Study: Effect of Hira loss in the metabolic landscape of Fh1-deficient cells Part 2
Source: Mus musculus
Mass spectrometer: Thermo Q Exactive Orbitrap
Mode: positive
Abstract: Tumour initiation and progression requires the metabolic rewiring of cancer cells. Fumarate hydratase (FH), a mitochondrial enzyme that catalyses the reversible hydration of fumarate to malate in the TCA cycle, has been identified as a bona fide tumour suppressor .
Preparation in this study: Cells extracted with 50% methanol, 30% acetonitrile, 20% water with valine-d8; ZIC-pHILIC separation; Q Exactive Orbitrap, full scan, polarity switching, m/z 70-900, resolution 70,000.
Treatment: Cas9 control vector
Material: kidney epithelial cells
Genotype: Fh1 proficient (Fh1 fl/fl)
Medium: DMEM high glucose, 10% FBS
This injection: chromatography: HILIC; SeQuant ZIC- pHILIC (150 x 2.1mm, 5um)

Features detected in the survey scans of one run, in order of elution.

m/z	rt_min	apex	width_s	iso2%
768.032	13.02	4.9e5	9	-
442.147	13.02	4.4e5	9	-
196.080	13.02	2.6e5	97	-
828.256	13.02	2.5e5	14	-
375.114	13.02	2.1e5	9	-
344.228	13.02	1.8e5	107	-
744.082	13.04	4.8e5	10	-
212.126	13.04	3.0e5	31	-
790.013	13.04	1.4e5	6	-
212.084	13.07	8.8e5	74	-
212.103	13.07	6.4e5	39	-
212.078	13.07	3.9e5	18	-
277.103	13.07	3.4e5	7	-
257.149	13.07	2.9e5	176	-
372.545	13.07	1.5e5	9	-
224.128	13.07	1.4e5	235	-
175.144	13.09	5.7e5	10	-
305.098	13.11	6.5e5	8	-
212.064	13.11	3.7e5	25	-
172.060	13.11	1.7e5	6	-
258.110	13.13	1.3e6	8	-
288.253	13.13	4.2e5	350	-
360.140	13.13	1.6e5	6	-
458.181	13.15	1.4e5	18	-
567.969	13.15	1.2e5	11	-
529.986	13.17	1.2e6	25	-
767.412	13.17	1.8e5	36	-
142.123	13.17	1.2e5	346	-
830.779	13.21	1.6e5	24	-
404.025	13.23	1.1e6	16	-
426.007	13.23	2.2e5	19	-
98.984	13.25	7.2e5	14	-
212.127	13.25	2.9e5	15	-
235.154	13.25	1.7e5	351	-
340.081	13.25	1.5e5	5	-
291.082	13.28	1.6e5	6	-
188.115	13.36	8.0e5	8	-
375.223	13.36	7.2e5	8	-
635.141	13.36	4.1e5	9	-
212.061	13.36	2.7e5	18	-
519.178	13.36	1.3e5	48	-
307.083	13.38	7.6e5	10	-
744.861	13.38	2.5e5	16	-
444.031	13.38	2.3e5	10	-
590.089	13.38	2.1e5	10	-
659.670	13.38	1.6e5	14	-
746.098	13.40	9.1e5	10	-
164.128	13.40	6.4e5	13	-
819.247	13.40	1.4e5	11	-
768.078	13.40	1.3e5	11	-
277.103	13.42	7.1e5	8	-
98.984	13.42	6.8e5	9	-
744.679	13.42	2.5e5	25	-
745.043	13.42	1.8e5	11	-
259.092	13.42	1.8e5	6	-
212.132	13.42	1.2e5	16	-
142.948	13.44	2.8e5	25	-
779.973	13.44	2.5e5	24	-
780.065	13.44	1.3e5	8	-
659.978	13.46	2.3e5	15	-
857.369	13.48	1.8e5	45	-
714.559	13.51	8.0e5	48	-
779.609	13.51	5.6e5	19	-
364.203	13.51	5.1e5	8	-
744.770	13.51	3.0e5	18	-
744.588	13.51	2.8e5	39	-
474.175	13.51	1.9e5	6	-
192.123	13.51	1.4e5	19	-
245.077	13.53	9.0e5	8	-
285.069	13.53	4.3e5	9	-
779.427	13.55	5.1e5	30	-
467.997	13.55	2.4e5	14	-
715.143	13.55	2.1e5	24	-
621.443	13.55	1.3e5	18	-
249.072	13.57	1.1e6	8	-
98.984	13.57	7.1e5	5	-
714.976	13.57	4.6e5	28	-
271.053	13.57	2.0e5	8	-
659.826	13.57	1.9e5	10	-
744.496	13.57	1.6e5	20	-
187.000	13.57	1.5e5	26	-
183.965	13.57	1.4e5	6	-
212.177	13.57	1.4e5	11	-
137.983	13.57	1.4e5	5	-
714.892	13.59	7.2e5	32	-
779.700	13.59	5.0e5	34	-
142.939	13.59	3.9e5	9	-
714.391	13.59	2.7e5	27	-
160.076	13.59	1.5e5	30	-
649.933	13.59	1.4e5	6	-
714.809	13.61	7.8e5	34	-
715.060	13.61	3.4e5	24	-
212.131	13.61	1.7e5	11	-
714.642	13.63	9.2e5	33	-
714.726	13.63	8.7e5	34	-
98.984	13.63	6.8e5	5	-
857.470	13.65	2.2e5	13	-
659.902	13.65	1.8e5	33	-
714.475	13.67	4.5e5	40	-
779.791	13.67	3.4e5	34	-
